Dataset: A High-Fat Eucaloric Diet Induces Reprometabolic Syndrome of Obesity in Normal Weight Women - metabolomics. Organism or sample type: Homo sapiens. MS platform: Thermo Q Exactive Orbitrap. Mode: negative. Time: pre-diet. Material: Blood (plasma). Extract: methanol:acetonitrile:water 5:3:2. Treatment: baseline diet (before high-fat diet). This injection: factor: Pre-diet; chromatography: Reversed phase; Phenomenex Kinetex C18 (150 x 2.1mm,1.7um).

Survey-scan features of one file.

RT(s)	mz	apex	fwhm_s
221	121.014	3.2e5	13
221	84.008	3.2e5	60
221	80.000	3.1e5	10
221	167.020	2.9e5	6
221	202.036	2.2e5	11
221	96.019	1.9e5	13
221	140.009	1.7e5	12
221	139.025	1.5e5	11
221	82.016	1.5e5	11
221	99.990	1.3e5	9
221	137.009	1.2e5	10
221	181.036	1.1e5	11
221	137.993	9.2e4	3
221	125.009	8.1e4	4
221	133.998	2.8e5	13
221	130.027	2.3e5	8
221	148.025	2.1e5	7
221	75.007	1.7e5	13
221	160.038	9.5e4	3
222	158.035	2.7e5	28
222	106.052	1.1e5	1
222	116.914	9.8e4	2
222	169.015	8.4e4	2
222	106.016	6.7e4	3
222	106.045	2.2e5	11
222	162.030	2.0e5	13
222	132.922	2.3e5	18
222	158.010	1.3e5	3
222	245.116	1.0e5	10
222	207.042	8.3e4	2
222	256.846	8.1e4	4
223	114.948	9.7e4	10
223	206.068	8.7e4	5
223	213.097	8.1e4	5
223	211.081	8.0e4	5
223	116.941	7.9e4	2
223	150.049	7.6e4	6
223	214.084	2.8e5	12
223	209.058	2.5e5	17
223	303.111	1.7e5	5
223	239.069	1.5e5	38
223	154.040	1.4e5	18
223	176.046	1.3e5	31
223	267.100	1.2e5	22
223	213.078	1.1e5	7
223	334.154	1.0e5	4
223	346.154	1.0e5	3
223	236.094	9.6e4	3
223	160.087	9.4e4	4
223	84.021	9.3e4	6
223	295.143	8.8e4	2
223	192.088	8.7e4	4
223	330.122	8.7e4	6
223	284.268	8.3e4	6
223	142.943	7.4e4	5
223	242.079	6.8e4	2
223	119.932	6.8e4	4
223	343.025	1.1e5	3
223	109.022	1.0e5	10
223	200.077	1.0e5	4
223	294.122	8.9e4	1
223	129.032	8.2e4	6
223	266.080	7.6e4	2
223	228.108	6.9e4	3
224	116.893	1.6e5	15
224	140.939	1.6e5	14
224	174.933	1.5e5	17
224	116.934	1.4e5	13
224	201.957	1.2e5	15
224	117.931	1.2e5	17
224	178.072	1.1e5	7
224	223.977	9.2e4	4
224	100.924	8.9e4	9
224	116.936	8.3e4	3
224	256.236	8.2e4	4
224	246.100	6.8e4	3
224	94.028	1.2e5	27
224	192.077	1.1e5	4
224	885.550	9.6e4	4
224	316.014	9.2e4	2
225	116.961	1.7e5	7
225	178.066	9.1e4	3
225	190.109	9.0e4	3
225	593.374	8.6e4	2
225	176.065	7.7e4	3
225	106.048	7.4e4	3
225	273.111	6.4e4	1
225	346.993	1.9e5	3
225	288.073	1.9e5	2
225	673.482	1.6e5	5
225	699.498	1.3e5	3
225	207.088	7.6e4	4
225	866.465	1.3e5	3
225	862.434	1.1e5	4
225	534.409	1.1e5	5
225	890.465	9.7e4	3
225	874.468	9.4e4	2
225	238.110	8.5e4	3
225	231.088	7.4e4	2
226	792.548	2.1e5	4
226	743.543	1.4e5	3
226	215.093	1.2e5	4
226	219.088	1.2e5	6
226	137.071	1.2e5	4
226	147.055	1.1e5	7
226	846.439	1.0e5	3
226	113.071	1.0e5	2
226	595.495	9.8e4	4
226	168.077	9.1e4	2
226	687.579	9.1e4	8
226	85.173	8.9e4	2
226	244.084	8.9e4	6
226	147.074	8.7e4	3
226	190.061	8.4e4	3
226	220.084	7.9e4	4
226	148.087	7.7e4	1
226	139.061	7.5e4	4
226	96.044	7.4e4	2
226	82.947	7.3e4	2
226	86.062	7.1e4	2
226	141.029	6.5e4	2
226	180.077	1.3e5	5
226	179.093	1.0e5	9
226	84.724	9.3e4	2
226	124.058	7.8e4	2
226	453.271	7.1e4	2
226	126.066	6.8e4	4
226	403.325	5.8e4	2
226	838.539	1.2e5	3
226	238.913	7.4e4	7
226	174.886	6.3e4	4
227	285.083	3.4e5	11
227	768.547	2.7e5	4
227	742.540	2.6e5	4
227	739.512	2.1e5	3
227	351.203	1.8e5	3
227	816.577	1.6e5	3
227	579.358	1.1e5	5
227	257.846	9.1e4	7
227	778.565	8.9e4	4
227	857.676	7.9e4	4
227	201.906	7.9e4	2
227	207.105	6.5e4	10
227	87.839	6.2e4	2
227	716.525	5.4e4	4
227	215.009	1.1e5	15
227	102.955	1.0e5	2
227	724.529	9.1e4	3
227	830.496	8.9e4	2
227	722.514	8.7e4	3
227	834.524	7.2e4	4
227	185.915	7.1e4	4
227	164.034	5.6e4	1
227	524.279	2.9e5	4
227	101.932	2.4e5	7
227	180.972	2.1e5	2
227	248.960	1.6e5	2
227	116.034	1.4e5	3
227	828.577	1.2e5	4
227	194.988	1.1e5	4
227	262.976	9.6e4	2
227	252.903	7.8e4	2
227	129.975	6.0e4	2
227	826.561	5.4e4	2
227	130.050	4.9e4	3
227	157.900	4.5e4	2
227	144.066	3.8e4	1
228	71.012	3.1e5	4
228	128.958	1.8e5	4
228	387.115	1.6e5	2
228	564.331	1.3e5	3
228	476.279	1.3e5	3
228	461.965	1.2e5	1
228	745.551	1.0e5	5
228	137.023	8.6e4	6
228	159.040	7.6e4	2
228	341.109	7.4e4	2
228	142.928	7.1e4	7
228	154.995	7.1e4	2
228	102.018	6.9e4	2
228	117.054	6.3e4	4
228	538.315	5.7e4	8
228	401.131	5.2e4	2
228	656.319	4.7e4	1
228	478.294	1.7e5	5
228	165.018	1.2e5	9
228	528.310	7.6e4	5
228	131.070	5.8e4	10
228	115.002	4.9e4	4
228	298.070	1.0e5	2
228	306.077	9.4e4	2
228	806.499	8.0e4	4
228	203.082	7.5e4	2
228	183.934	5.9e4	4
228	241.145	5.7e4	6
228	638.277	5.4e4	4
228	221.082	3.9e4	4
229	348.001	3.2e5	3
229	878.499	3.2e5	4
229	602.347	2.6e5	3
